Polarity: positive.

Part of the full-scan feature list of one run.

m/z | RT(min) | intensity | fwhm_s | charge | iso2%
165.988 | 12.98 | 1.7e1 | 8 | - | -
510.354 | 12.99 | 7.8e1 | 4 | - | -
545.381 | 12.99 | 4.9e1 | 5 | - | -
890.557 | 13.01 | 7.7e1 | 4 | - | -
927.461 | 13.01 | 2.2e1 | 4 | - | -
466.218 | 13.01 | 6.0e1 | 5 | 2 | -
335.260 | 13.01 | 4.8e1 | 4 | - | -
464.224 | 13.01 | 3.5e1 | 3 | 2 | -
926.436 | 13.01 | 2.5e1 | 4 | - | -
902.992 | 13.01 | 1.6e1 | 4 | - | -
271.083 | 13.02 | 4.3e1 | 4 | - | -
182.966 | 13.05 | 2.9e1 | 7 | - | -
141.956 | 13.05 | 2.1e1 | 7 | - | -
683.435 | 13.05 | 1.6e1 | 6 | - | -
139.991 | 13.06 | 6.3e1 | 5 | - | -
141.961 | 13.07 | 3.0e1 | 7 | - | -
145.956 | 13.07 | 2.6e1 | 6 | - | -
639.414 | 13.08 | 1.9e1 | 6 | 1 | -
141.987 | 13.09 | 2.5e1 | 8 | - | -
546.394 | 13.10 | 2.7e1 | 3 | 1 | -
693.468 | 13.11 | 4.2e1 | 3 | - | -
466.722 | 13.11 | 2.9e1 | 4 | - | -
464.210 | 13.11 | 2.7e1 | 5 | - | -
891.556 | 13.12 | 3.4e1 | 3 | - | -
335.151 | 13.12 | 2.0e1 | 4 | - | -
113.016 | 13.13 | 2.8e1 | 27 | - | -
279.195 | 13.14 | 4.4e1 | 3 | - | -
243.891 | 13.14 | 1.9e1 | 6 | - | -
143.961 | 13.15 | 3.8e1 | 13 | - | -
112.519 | 13.15 | 2.6e1 | 7 | - | -
353.271 | 13.16 | 6.1e1 | 5 | - | -
113.966 | 13.16 | 2.8e1 | 21 | - | -
335.263 | 13.16 | 2.3e1 | 8 | - | -
115.966 | 13.17 | 2.4e1 | 2 | - | -
241.893 | 13.17 | 1.6e1 | 7 | - | -
223.993 | 13.19 | 1.9e1 | 4 | - | -
491.173 | 13.21 | 8.0e1 | 8 | - | -
488.167 | 13.21 | 1.8e1 | 7 | - | -
463.303 | 13.21 | 1.6e1 | 4 | - | -
869.495 | 13.22 | 4.7e1 | 7 | - | -
493.168 | 13.22 | 3.4e1 | 6 | - | -
591.109 | 13.22 | 2.3e1 | 5 | - | -
263.238 | 13.23 | 6.6e1 | 8 | - | -
493.174 | 13.23 | 3.2e1 | 6 | - | -
269.182 | 13.24 | 1.6e1 | 7 | - | -
515.322 | 13.26 | 3.1e1 | 4 | - | -
142.992 | 13.26 | 1.7e1 | 3 | - | -
141.962 | 13.27 | 3.9e1 | 4 | - | -
140.996 | 13.27 | 3.2e1 | 12 | - | -
141.984 | 13.28 | 4.3e1 | 10 | - | -
313.276 | 13.28 | 2.0e1 | 4 | - | -
241.888 | 13.29 | 1.6e1 | 4 | - | -
101.071 | 13.29 | 1.6e1 | 19 | - | -
487.358 | 13.30 | 1.7e1 | 5 | - | -
139.990 | 13.33 | 7.3e1 | 79 | - | -
491.166 | 13.34 | 4.1e1 | 5 | - | -
158.965 | 13.34 | 2.7e1 | 15 | - | -
115.966 | 13.34 | 2.8e1 | 16 | - | -
418.252 | 13.34 | 1.8e1 | 5 | - | -
243.881 | 13.35 | 3.2e1 | 3 | - | -
112.517 | 13.35 | 3.2e1 | 14 | - | -
182.967 | 13.35 | 3.0e1 | 5 | - | -
353.274 | 13.36 | 5.7e1 | 5 | - | -
261.220 | 13.38 | 1.7e1 | 5 | - | -
142.994 | 13.39 | 1.8e1 | 5 | - | -
145.959 | 13.40 | 2.0e1 | 5 | - | -
338.285 | 13.41 | 4.5e1 | 12 | - | -
165.991 | 13.41 | 2.1e1 | 12 | - | -
555.298 | 13.42 | 2.2e1 | 4 | - | -
376.323 | 13.43 | 2.0e1 | 5 | - | -
184.989 | 13.45 | 5.4e1 | 14 | - | -
531.274 | 13.47 | 4.5e1 | 7 | - | -
524.367 | 13.47 | 3.0e1 | 5 | 1 | -
565.196 | 13.47 | 1.8e1 | 3 | - | -
182.965 | 13.48 | 2.9e1 | 10 | - | -
714.212 | 13.50 | 2.0e1 | 4 | - | -
1047.454 | 13.50 | 1.9e1 | 6 | - | -
142.992 | 13.50 | 1.6e1 | 7 | - | -
300.979 | 13.51 | 4.0e1 | 10 | - | -
780.327 | 13.51 | 3.1e1 | 5 | - | -
992.562 | 13.51 | 3.1e1 | 6 | - | -
781.837 | 13.51 | 1.9e1 | 5 | - | -
1047.475 | 13.51 | 1.8e1 | 4 | - | -
1023.464 | 13.51 | 7.3e1 | 7 | 1 | -
473.271 | 13.51 | 6.9e1 | 5 | 1 | -
893.495 | 13.51 | 5.0e1 | 6 | 1 | -
291.611 | 13.51 | 4.9e1 | 3 | - | -
521.223 | 13.51 | 2.9e1 | 4 | - | -
1121.398 | 13.51 | 2.8e1 | 9 | - | -
1501.726 | 13.51 | 2.6e1 | 4 | - | -
1013.537 | 13.51 | 2.4e1 | 3 | - | -
781.319 | 13.51 | 2.3e1 | 7 | - | -
543.184 | 13.51 | 1.9e1 | 5 | - | -
1044.461 | 13.51 | 1.6e1 | 7 | 1 | -
512.230 | 13.52 | 6.8e1 | 6 | 2 | -
528.334 | 13.52 | 4.5e1 | 7 | - | -
270.602 | 13.52 | 3.5e1 | 6 | - | -
693.196 | 13.52 | 1.7e1 | 9 | - | -
578.197 | 13.53 | 7.6e1 | 10 | 1 | -
271.098 | 13.53 | 5.3e1 | 9 | 2 | -
991.569 | 13.53 | 5.3e1 | 7 | - | -
300.984 | 13.53 | 4.4e1 | 5 | - | -
449.265 | 13.53 | 4.4e1 | 8 | - | -
580.220 | 13.53 | 3.2e1 | 5 | - | -
709.207 | 13.53 | 2.9e1 | 3 | - | -
1018.451 | 13.53 | 2.8e1 | 6 | - | -
780.830 | 13.53 | 2.6e1 | 7 | - | -
1025.437 | 13.53 | 2.6e1 | 8 | - | -
1123.402 | 13.53 | 2.1e1 | 8 | - | -
111.118 | 13.53 | 2.1e1 | 6 | - | -
247.058 | 13.53 | 1.9e1 | 6 | - | -
1049.441 | 13.53 | 1.8e1 | 3 | - | -
1448.806 | 13.53 | 1.7e1 | 3 | - | -
1503.736 | 13.54 | 6.8e1 | 5 | 1 | 61
304.976 | 13.54 | 6.5e1 | 10 | - | -
313.262 | 13.54 | 6.3e1 | 6 | - | -
271.093 | 13.54 | 5.8e1 | 7 | - | -
538.192 | 13.54 | 4.7e1 | 11 | - | -
1020.473 | 13.54 | 4.0e1 | 4 | - | -
918.526 | 13.54 | 3.1e1 | 4 | - | -
779.322 | 13.54 | 2.1e1 | 6 | - | -
473.265 | 13.55 | 6.5e1 | 4 | - | -
292.112 | 13.55 | 1.9e1 | 8 | - | -
1043.450 | 13.55 | 1.7e1 | 4 | - | -
511.727 | 13.56 | 4.8e1 | 5 | - | -
1019.454 | 13.56 | 4.4e1 | 4 | - | -
376.324 | 13.56 | 2.7e1 | 4 | - | -
539.685 | 13.56 | 2.3e1 | 7 | - | -
113.963 | 13.56 | 2.1e1 | 3 | - | -
540.679 | 13.56 | 2.0e1 | 3 | - | -
1009.500 | 13.56 | 1.9e1 | 7 | 1 | -
633.420 | 13.56 | 1.7e1 | 3 | - | -
270.598 | 13.57 | 2.5e1 | 5 | - | -
536.194 | 13.58 | 4.2e1 | 7 | - | -
973.458 | 13.58 | 2.0e1 | 3 | - | -
543.185 | 13.59 | 2.2e1 | 3 | - | -
582.201 | 13.59 | 1.6e1 | 9 | - | -
685.131 | 13.60 | 2.3e1 | 7 | - | -
541.338 | 13.60 | 1.8e1 | 7 | - | -
579.209 | 13.60 | 1.8e1 | 7 | - | -
140.998 | 13.61 | 2.8e1 | 6 | - | -
100.014 | 13.61 | 1.7e1 | 6 | - | -
139.991 | 13.62 | 6.3e1 | 5 | - | -
243.890 | 13.62 | 2.2e1 | 5 | - | -
291.109 | 13.62 | 2.1e1 | 3 | - | -
263.241 | 13.62 | 1.9e1 | 11 | - | -
534.288 | 13.66 | 2.6e1 | 4 | - | -
337.278 | 13.67 | 7.7e1 | 22 | - | -
143.964 | 13.67 | 3.8e1 | 8 | - | -
165.989 | 13.67 | 2.0e1 | 6 | - | -
113.965 | 13.67 | 1.7e1 | 5 | - | -
223.988 | 13.68 | 2.2e1 | 8 | - | -
145.956 | 13.70 | 2.1e1 | 6 | - | -
263.239 | 13.71 | 3.1e1 | 4 | - | -
304.974 | 13.71 | 1.7e1 | 3 | - | -
113.968 | 13.71 | 1.7e1 | 7 | - | -
277.216 | 13.72 | 7.0e1 | 4 | - | -
333.141 | 13.72 | 4.3e1 | 4 | - | -
491.168 | 13.72 | 2.7e1 | 12 | - | -
493.169 | 13.72 | 2.1e1 | 4 | - | -
290.607 | 13.72 | 2.1e1 | 3 | - | -
333.133 | 13.72 | 3.3e1 | 4 | - | -
458.235 | 13.72 | 2.0e1 | 6 | - | -
435.258 | 13.73 | 2.4e1 | 9 | - | -
113.963 | 13.73 | 1.8e1 | 4 | - | -
141.982 | 13.75 | 3.9e1 | 7 | - | -
319.303 | 13.75 | 2.9e1 | 6 | - | -
376.318 | 13.76 | 5.5e1 | 4 | - | -
747.428 | 13.76 | 3.4e1 | 5 | - | -
563.397 | 13.77 | 2.9e1 | 8 | - | -
245.885 | 13.77 | 2.2e1 | 4 | - | -
241.889 | 13.77 | 1.9e1 | 7 | - | -
335.262 | 13.77 | 1.8e1 | 3 | - | -
545.386 | 13.78 | 5.8e1 | 4 | - | -
747.443 | 13.78 | 5.2e1 | 3 | - | -
182.966 | 13.78 | 3.1e1 | 8 | - | -
546.379 | 13.78 | 2.6e1 | 4 | - | -
418.244 | 13.78 | 2.2e1 | 10 | - | -
143.961 | 13.78 | 5.6e1 | 12 | - | -
141.958 | 13.79 | 2.7e1 | 5 | - | -
491.176 | 13.80 | 2.0e1 | 3 | - | -
473.348 | 13.80 | 2.0e1 | 5 | - | -
312.269 | 13.80 | 1.7e1 | 5 | - | -
263.242 | 13.81 | 3.6e1 | 9 | - | -
280.270 | 13.81 | 1.8e1 | 4 | - | -
243.887 | 13.82 | 3.2e1 | 5 | - | -
186.982 | 13.84 | 3.7e1 | 6 | - | -
457.241 | 13.84 | 3.3e1 | 5 | - | -
408.375 | 13.86 | 1.9e1 | 4 | - | -
385.299 | 13.87 | 3.2e1 | 4 | - | -
182.969 | 13.88 | 2.8e1 | 4 | 1 | -
158.964 | 13.88 | 2.1e1 | 20 | - | -
417.238 | 13.89 | 4.6e1 | 6 | - | -
140.996 | 13.89 | 3.9e1 | 21 | - | -
245.881 | 13.89 | 1.7e1 | 14 | - | -
143.964 | 13.92 | 5.3e1 | 14 | - | -
435.255 | 13.94 | 1.9e1 | 7 | - | -
141.957 | 13.94 | 2.2e1 | 7 | - | -
113.963 | 13.95 | 2.0e1 | 9 | - | -
245.881 | 13.96 | 2.1e1 | 3 | - | -
223.988 | 13.97 | 2.8e1 | 13 | - | -
100.012 | 13.98 | 1.9e1 | 10 | - | -
186.983 | 14.00 | 3.7e1 | 10 | - | -
241.888 | 14.00 | 1.9e1 | 4 | - | -
633.417 | 14.00 | 1.9e1 | 3 | - | -
113.969 | 14.00 | 1.6e1 | 11 | - | -
352.322 | 14.00 | 4.7e1 | 3 | - | -
223.995 | 14.00 | 2.8e1 | 11 | - | -
617.427 | 14.00 | 1.8e1 | 4 | - | -
165.989 | 14.01 | 2.9e1 | 7 | - | -
457.246 | 14.01 | 2.0e1 | 5 | - | -
158.967 | 14.03 | 1.9e1 | 3 | - | -
141.983 | 14.05 | 4.7e1 | 5 | - | -
284.917 | 14.05 | 1.9e1 | 4 | - | -
263.242 | 14.06 | 4.8e1 | 6 | - | -
182.968 | 14.06 | 3.3e1 | 3 | - | -
145.960 | 14.06 | 2.6e1 | 6 | - | -
142.991 | 14.07 | 2.4e1 | 8 | - | -
487.363 | 14.07 | 2.3e1 | 5 | - | -
184.987 | 14.09 | 7.0e1 | 30 | - | -
491.179 | 14.11 | 2.0e1 | 7 | - | -
165.994 | 14.11 | 2.0e1 | 4 | - | -
241.885 | 14.11 | 1.9e1 | 8 | - | -
452.389 | 14.12 | 4.3e1 | 4 | - | -
101.071 | 14.12 | 2.4e1 | 17 | - | -
397.373 | 14.13 | 2.7e1 | 5 | - | -
261.225 | 14.14 | 6.6e1 | 5 | - | -
435.079 | 14.14 | 3.5e1 | 3 | - | -
123.117 | 14.14 | 2.0e1 | 4 | - | -
949.529 | 14.14 | 1.8e1 | 3 | - | -
635.356 | 14.14 | 1.7e1 | 4 | - | -
417.243 | 14.15 | 3.9e1 | 19 | - | -
339.150 | 14.15 | 3.6e1 | 3 | - | -
115.967 | 14.15 | 3.2e1 | 15 | - | -
301.217 | 14.15 | 2.7e1 | 3 | - | -
235.169 | 14.15 | 2.5e1 | 4 | - | -
600.419 | 14.15 | 2.5e1 | 4 | - | -
334.154 | 14.15 | 2.2e1 | 4 | - | -
109.103 | 14.15 | 2.2e1 | 4 | - | -
320.263 | 14.15 | 2.1e1 | 3 | - | -
227.054 | 14.15 | 2.1e1 | 3 | - | -
243.889 | 14.16 | 4.6e1 | 22 | - | -
243.214 | 14.16 | 3.1e1 | 5 | - | -
109.100 | 14.16 | 2.2e1 | 4 | - | -
112.518 | 14.17 | 3.8e1 | 40 | - | -
241.890 | 14.17 | 1.9e1 | 3 | - | -
263.236 | 14.18 | 1.9e1 | 4 | - | -
186.984 | 14.19 | 2.8e1 | 4 | 1 | -
728.503 | 14.21 | 5.4e1 | 6 | - | -
693.459 | 14.21 | 4.2e1 | 7 | - | -
769.396 | 14.21 | 1.7e1 | 3 | - | -
707.398 | 14.21 | 1.6e1 | 4 | - | -
335.258 | 14.22 | 6.5e1 | 4 | - | -
385.192 | 14.22 | 5.4e1 | 3 | 2 | -
813.400 | 14.22 | 4.6e1 | 7 | - | -
271.091 | 14.22 | 4.4e1 | 4 | - | -
739.929 | 14.22 | 3.2e1 | 2 | 1 | -
158.965 | 14.22 | 2.0e1 | 10 | - | -
667.391 | 14.22 | 1.7e1 | 4 | - | -
271.084 | 14.22 | 5.0e1 | 3 | - | -
141.984 | 14.23 | 4.4e1 | 12 | - | -
284.913 | 14.23 | 2.4e1 | 6 | - | -
112.518 | 14.24 | 3.1e1 | 8 | - | -
271.191 | 14.27 | 3.3e1 | 7 | - | -
433.247 | 14.27 | 2.9e1 | 4 | - | -
533.411 | 14.27 | 2.4e1 | 3 | - | -
352.325 | 14.27 | 7.2e1 | 5 | - | -
385.194 | 14.27 | 4.8e1 | 4 | - | -
374.300 | 14.27 | 2.4e1 | 3 | - | -
145.956 | 14.27 | 2.3e1 | 12 | - | -
335.152 | 14.27 | 2.0e1 | 4 | - | -
263.239 | 14.29 | 5.9e1 | 3 | - | -
573.393 | 14.29 | 5.1e1 | 5 | - | -
672.438 | 14.29 | 4.7e1 | 4 | 1 | -
355.284 | 14.29 | 3.2e1 | 4 | - | -
615.408 | 14.30 | 7.6e1 | 4 | - | -
634.429 | 14.30 | 7.5e1 | 5 | 1 | -
581.404 | 14.30 | 4.9e1 | 3 | - | -
598.408 | 14.30 | 2.5e1 | 2 | - | -
167.108 | 14.30 | 2.0e1 | 3 | - | -
141.988 | 14.31 | 4.0e1 | 6 | - | -
597.401 | 14.31 | 2.3e1 | 4 | - | -
575.390 | 14.31 | 1.7e1 | 3 | - | -
143.963 | 14.32 | 5.4e1 | 6 | - | -
145.961 | 14.32 | 2.0e1 | 4 | - | -
115.965 | 14.33 | 2.7e1 | 13 | - | -
613.236 | 14.33 | 2.3e1 | 5 | - | -
223.992 | 14.33 | 2.6e1 | 7 | - | -
243.886 | 14.34 | 4.1e1 | 14 | - | -
113.963 | 14.34 | 1.6e1 | 13 | - | -
143.962 | 14.35 | 5.5e1 | 24 | - | -
165.988 | 14.35 | 1.7e1 | 5 | - | -
245.885 | 14.36 | 2.7e1 | 7 | - | -
615.216 | 14.36 | 2.2e1 | 16 | - | -
241.885 | 14.36 | 2.1e1 | 4 | - | -
186.981 | 14.37 | 4.3e1 | 8 | - | -
101.070 | 14.37 | 2.0e1 | 27 | - | -
542.201 | 14.38 | 2.1e1 | 2 | - | -
142.992 | 14.38 | 1.7e1 | 3 | - | -
417.248 | 14.40 | 1.8e1 | 9 | - | -
613.223 | 14.42 | 4.5e1 | 7 | - | -
545.374 | 14.42 | 1.7e1 | 4 | - | -
331.286 | 14.44 | 1.8e1 | 4 | - | -
685.126 | 14.46 | 4.3e1 | 7 | - | -
269.100 | 14.46 | 3.3e1 | 7 | - | -
480.454 | 14.46 | 1.8e1 | 5 | - | -
606.604 | 14.46 | 1.7e1 | 4 | - | -
917.505 | 14.46 | 1.7e1 | 3 | - | -
268.599 | 14.46 | 1.7e1 | 4 | - | -
521.229 | 14.46 | 1.6e1 | 9 | - | -
291.611 | 14.47 | 4.4e1 | 4 | - | -
502.730 | 14.47 | 4.2e1 | 8 | - | -
989.529 | 14.47 | 3.8e1 | 8 | - | -
367.190 | 14.47 | 3.7e1 | 4 | - | -
543.185 | 14.47 | 2.9e1 | 9 | - | -
493.214 | 14.47 | 2.6e1 | 3 | - | -
1121.385 | 14.47 | 2.4e1 | 8 | - | -
374.308 | 14.47 | 2.4e1 | 4 | - | -
1025.446 | 14.47 | 2.1e1 | 5 | - | -
352.325 | 14.48 | 7.7e1 | 5 | - | -
538.194 | 14.48 | 3.5e1 | 14 | - | -
1019.465 | 14.48 | 2.8e1 | 10 | - | -
512.721 | 14.48 | 2.7e1 | 5 | - | -
353.320 | 14.48 | 2.1e1 | 4 | - | -
369.184 | 14.48 | 2.0e1 | 4 | - | -
502.723 | 14.49 | 3.2e1 | 4 | - | -
510.230 | 14.49 | 2.6e1 | 12 | - | -
607.176 | 14.49 | 2.5e1 | 8 | - | -
687.128 | 14.49 | 2.4e1 | 7 | - | -
452.391 | 14.49 | 2.4e1 | 4 | - | -
521.221 | 14.49 | 2.1e1 | 3 | - | -
391.220 | 14.49 | 1.8e1 | 3 | - | -
1505.762 | 14.49 | 1.8e1 | 6 | - | -
433.235 | 14.49 | 3.7e1 | 11 | - | -
1009.505 | 14.49 | 3.5e1 | 11 | 1 | -
1503.729 | 14.49 | 3.2e1 | 3 | 1 | 69
641.119 | 14.49 | 2.6e1 | 6 | - | -
503.222 | 14.50 | 5.2e1 | 9 | - | -
578.197 | 14.50 | 4.5e1 | 11 | - | -
618.615 | 14.50 | 2.0e1 | 7 | - | -
1026.462 | 14.50 | 1.8e1 | 5 | - | -
502.222 | 14.51 | 7.9e1 | 10 | - | -
271.595 | 14.52 | 3.5e1 | 7 | - | -
269.095 | 14.52 | 2.9e1 | 10 | - | -
780.829 | 14.52 | 2.4e1 | 5 | 2 | -
1043.448 | 14.52 | 2.2e1 | 4 | - | -
110.016 | 14.52 | 2.1e1 | 4 | - | -
1018.475 | 14.52 | 2.1e1 | 4 | - | -
290.611 | 14.53 | 7.4e1 | 11 | 2 | -
527.235 | 14.53 | 3.6e1 | 7 | - | -
145.958 | 14.53 | 2.4e1 | 6 | - | -
467.268 | 14.54 | 7.4e1 | 13 | - | -
272.094 | 14.54 | 2.1e1 | 4 | - | -
223.991 | 14.54 | 2.0e1 | 5 | - | -
508.481 | 14.54 | 1.9e1 | 5 | - | -
503.724 | 14.54 | 1.8e1 | 8 | - | -
469.108 | 14.54 | 1.8e1 | 5 | - | -
480.469 | 14.54 | 1.7e1 | 4 | - | -
482.482 | 14.54 | 1.7e1 | 5 | - | -
536.193 | 14.55 | 4.9e1 | 12 | - | -
502.724 | 14.55 | 3.3e1 | 4 | - | -
641.130 | 14.55 | 2.7e1 | 6 | - | -
391.225 | 14.55 | 2.3e1 | 5 | - | -
580.212 | 14.55 | 2.1e1 | 5 | - | -
642.108 | 14.55 | 1.7e1 | 4 | - | -
947.534 | 14.55 | 5.1e1 | 4 | - | -
1025.462 | 14.55 | 2.6e1 | 4 | - | -
608.619 | 14.55 | 1.7e1 | 6 | - | -
507.261 | 14.56 | 4.6e1 | 10 | - | -
685.119 | 14.56 | 3.4e1 | 4 | - | -
607.181 | 14.56 | 3.2e1 | 14 | - | -
641.107 | 14.56 | 2.4e1 | 5 | - | -
1503.712 | 14.56 | 1.9e1 | 5 | - | -
457.315 | 14.56 | 1.6e1 | 3 | - | -
1023.467 | 14.57 | 6.5e1 | 6 | - | -
537.193 | 14.57 | 5.3e1 | 7 | - | -
540.685 | 14.57 | 2.3e1 | 11 | - | -
141.958 | 14.57 | 1.7e1 | 3 | - | -
270.597 | 14.58 | 5.5e1 | 7 | - | -
291.607 | 14.58 | 3.7e1 | 6 | - | -
223.995 | 14.59 | 2.1e1 | 2 | - | -
243.888 | 14.60 | 3.6e1 | 8 | - | -
543.200 | 14.60 | 3.6e1 | 5 | - | -
484.275 | 14.60 | 2.5e1 | 3 | - | -
115.967 | 14.60 | 2.2e1 | 6 | - | -
594.601 | 14.60 | 2.0e1 | 4 | - | -
284.911 | 14.60 | 2.0e1 | 10 | - | -
538.187 | 14.60 | 2.6e1 | 3 | 2 | -
492.457 | 14.60 | 2.0e1 | 6 | - | -
1021.456 | 14.61 | 5.8e1 | 3 | - | -
539.686 | 14.61 | 2.5e1 | 16 | - | -
468.288 | 14.61 | 1.6e1 | 4 | - | -
352.324 | 14.62 | 6.4e1 | 5 | 1 | -
417.245 | 14.62 | 1.6e1 | 10 | - | -
506.465 | 14.63 | 1.8e1 | 8 | - | -
480.446 | 14.63 | 1.6e1 | 3 | - | -
543.189 | 14.64 | 3.0e1 | 4 | - | -
484.287 | 14.64 | 1.8e1 | 3 | - | -
968.571 | 14.64 | 1.7e1 | 3 | - | -
578.575 | 14.64 | 1.6e1 | 3 | - | -
